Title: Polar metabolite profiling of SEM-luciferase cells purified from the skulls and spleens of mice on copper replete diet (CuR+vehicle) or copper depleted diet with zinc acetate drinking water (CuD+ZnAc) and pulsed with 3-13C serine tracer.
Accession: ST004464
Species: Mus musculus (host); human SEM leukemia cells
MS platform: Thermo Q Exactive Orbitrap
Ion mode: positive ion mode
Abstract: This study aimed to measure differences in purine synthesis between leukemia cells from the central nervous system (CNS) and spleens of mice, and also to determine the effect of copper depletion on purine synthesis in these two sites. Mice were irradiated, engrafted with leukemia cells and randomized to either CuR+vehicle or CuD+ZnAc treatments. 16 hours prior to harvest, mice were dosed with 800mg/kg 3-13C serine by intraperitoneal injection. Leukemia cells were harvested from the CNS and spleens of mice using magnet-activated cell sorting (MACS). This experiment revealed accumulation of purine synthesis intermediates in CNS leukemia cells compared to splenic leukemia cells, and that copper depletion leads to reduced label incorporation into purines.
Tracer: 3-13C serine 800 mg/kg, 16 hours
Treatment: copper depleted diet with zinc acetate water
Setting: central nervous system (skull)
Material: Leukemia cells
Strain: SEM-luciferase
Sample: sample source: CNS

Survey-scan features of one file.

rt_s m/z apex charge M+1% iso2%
384 125.070 4.1e5 - - -
384 783.540 3.0e5 - - -
384 251.179 2.6e5 - - -
384 329.034 2.4e5 - - -
384 614.449 2.2e5 - - -
384 815.435 2.0e5 - - -
384 178.158 1.8e5 - - -
384 273.246 1.6e5 - - -
385 162.118 1.4e6 - - -
385 380.128 7.7e5 - - -
385 759.541 4.8e5 - - -
385 122.071 3.6e5 - - -
385 723.480 3.4e5 - - -
385 98.096 2.9e5 - - -
385 309.029 2.3e5 - - -
385 212.116 1.7e5 - - -
386 410.352 8.0e5 1 34 -
386 198.075 6.5e5 - - -
386 146.111 4.6e5 - - -
386 796.589 4.6e5 - - -
386 768.522 3.9e5 - - -
386 148.121 3.4e5 - - -
386 171.076 3.3e5 - - -
386 426.346 2.9e5 - - -
386 243.044 2.5e5 - - -
386 278.078 2.5e5 - - -
386 247.082 2.3e5 - - -
386 118.122 1.3e5 - - -
387 307.054 1.4e6 1 18 -
387 161.091 9.2e5 - - -
387 184.180 7.4e5 - - -
387 195.122 6.0e5 - - -
387 234.093 5.5e5 - - -
387 458.281 5.0e5 - - -
387 814.431 3.2e5 - - -
387 665.431 3.1e5 - - -
387 435.194 3.0e5 - - -
387 744.520 2.8e5 - - -
387 809.556 2.4e5 - - -
387 220.078 2.3e5 - - -
387 774.604 2.2e5 - - -
387 370.149 2.2e5 - - -
387 237.191 2.0e5 - - -
387 442.074 2.0e5 - - -
387 184.073 1.9e5 - - -
387 366.282 1.6e5 - - -
387 216.083 1.5e5 - - -
388 163.109 1.4e6 - - -
388 286.239 7.4e5 - - -
388 275.066 3.4e5 - - -
388 310.099 2.5e5 - - -
388 294.072 2.5e5 - - -
388 117.077 2.4e5 - - -
388 168.065 2.0e5 - - -
388 343.217 1.9e5 - - -
388 158.117 1.7e5 - - -
388 512.382 1.6e5 - - -
388 123.080 1.3e5 - - -
389 162.166 7.8e5 - - -
389 85.028 1.8e5 - - -
389 215.136 1.7e5 - - -
391 173.091 9.4e5 - - -
391 162.121 8.8e5 - - -
391 102.091 3.7e5 - - -
391 162.096 3.3e5 - - -
391 456.891 2.9e5 - - -
391 209.152 2.8e5 - - -
391 103.038 2.3e5 - - -
391 388.235 2.2e5 - - -
391 839.604 2.0e5 - - -
391 255.200 1.9e5 - - -
391 188.127 1.8e5 - - -
391 191.163 1.4e5 - - -
392 440.917 8.8e5 - - -
392 236.010 6.2e5 - - -
392 252.102 5.7e5 - - -
392 144.101 5.6e5 - - -
392 182.164 4.2e5 - - -
392 147.114 3.5e5 - - -
392 518.223 3.2e5 - - -
392 162.125 3.2e5 - - -
392 152.070 3.0e5 - - -
392 207.016 2.6e5 - - -
392 444.283 2.4e5 - - -
392 243.959 1.4e5 - - -
393 146.111 4.4e5 - - -
393 112.075 2.5e5 - - -
393 342.087 2.1e5 - - -
393 128.953 2.0e5 - - -
393 87.091 1.6e5 - - -
393 473.235 1.5e5 - - -
393 556.408 1.2e5 - - -
394 274.179 2.8e5 - - -
394 249.102 2.3e5 - - -
394 162.137 2.2e5 - - -
394 385.055 2.1e5 - - -
395 244.073 2.1e5 - - -
395 242.207 1.3e5 - - -
395 196.096 1.3e5 - - -
396 407.089 7.3e5 1 30 -
396 156.080 1.8e5 - - -
396 179.063 1.6e5 - - -
396 658.475 1.4e5 - - -
396 129.102 1.4e5 - - -
396 220.115 1.4e5 - - -
398 277.080 6.4e5 - - -
398 350.310 2.4e5 - - -
398 101.107 2.3e5 - - -
398 128.143 1.7e5 - - -
398 375.073 1.7e5 - - -
398 156.101 1.6e5 - - -
398 216.193 1.1e5 - - -
399 213.121 8.9e5 - - -
399 412.367 7.9e5 - - -
399 247.123 5.2e5 - - -
399 345.065 2.9e5 - - -
399 193.001 2.2e5 - - -
399 197.089 2.0e5 - - -
399 141.065 1.6e5 - - -
400 253.098 8.8e5 - - -
400 428.359 6.0e5 - - -
400 118.082 4.3e5 - - -
400 358.351 2.2e5 - - -
400 251.982 1.9e5 - - -
400 386.143 1.8e5 - - -
400 256.169 1.7e5 - - -
401 365.155 1.0e6 1 25 -
401 85.076 5.5e5 - - -
401 486.326 2.4e5 - - -
401 232.038 2.0e5 - - -
401 272.126 2.0e5 - - -
401 255.003 1.7e5 - - -
401 156.028 1.3e5 - - -
402 380.148 3.7e5 - - -
402 214.069 2.7e5 - - -
402 353.308 2.3e5 - - -
402 429.264 2.1e5 - - -
402 597.937 1.7e5 - - -
403 188.034 8.7e5 - - -
403 232.077 2.4e5 - - -
403 313.037 2.2e5 - - -
403 282.123 1.8e5 - - -
403 413.983 1.7e5 - - -
403 80.947 1.5e5 - - -
404 577.380 2.3e5 - - -
404 815.604 2.1e5 - - -
404 186.148 1.8e5 - - -
404 280.153 1.7e5 - - -
404 115.050 1.4e5 - - -
404 387.070 1.3e5 - - -
406 149.026 1.0e6 - - -
406 649.431 7.6e5 - - -
406 832.084 2.2e5 - - -
406 396.177 2.1e5 - - -
406 151.096 2.0e5 - - -
407 443.279 2.3e5 - - -
407 172.096 1.7e5 - - -
407 191.102 1.6e5 - - -
407 230.023 1.5e5 - - -
408 313.980 1.4e6 - - -
408 147.022 3.3e5 - - -
408 407.051 2.6e5 - - -
408 150.127 1.6e5 - - -
408 109.101 1.4e5 - - -
408 129.065 1.3e5 - - -
409 445.357 6.3e5 - - -
409 162.075 4.9e5 - - -
409 114.091 4.3e5 - - -
409 344.074 3.4e5 - - -
409 198.148 3.3e5 - - -
409 533.354 2.5e5 - - -
409 172.066 2.5e5 - - -
409 136.021 2.4e5 - - -
409 203.066 2.3e5 - - -
409 246.175 2.3e5 - - -
409 779.489 2.3e5 - - -
409 203.102 2.0e5 - - -
409 289.037 1.9e5 - - -
410 112.086 1.0e6 - - -
410 140.081 3.8e5 - - -
410 687.948 3.7e5 - - -
410 137.082 3.7e5 - - -
410 122.071 3.5e5 - - -
410 255.037 2.7e5 - - -
410 193.053 2.6e5 - - -
410 136.086 2.6e5 - - -
410 110.071 2.1e5 - - -
410 329.952 2.0e5 - - -
410 143.081 1.7e5 - - -
410 242.170 1.7e5 - - -
410 256.974 1.3e5 - - -
411 291.012 1.4e6 - - -
411 362.952 6.4e5 - - -
411 118.090 3.7e5 - - -
411 537.039 3.6e5 - - -
411 158.096 2.9e5 - - -
411 272.992 2.8e5 - - -
411 686.960 2.0e5 - - -
411 714.944 2.0e5 - - -
411 113.071 2.0e5 - - -
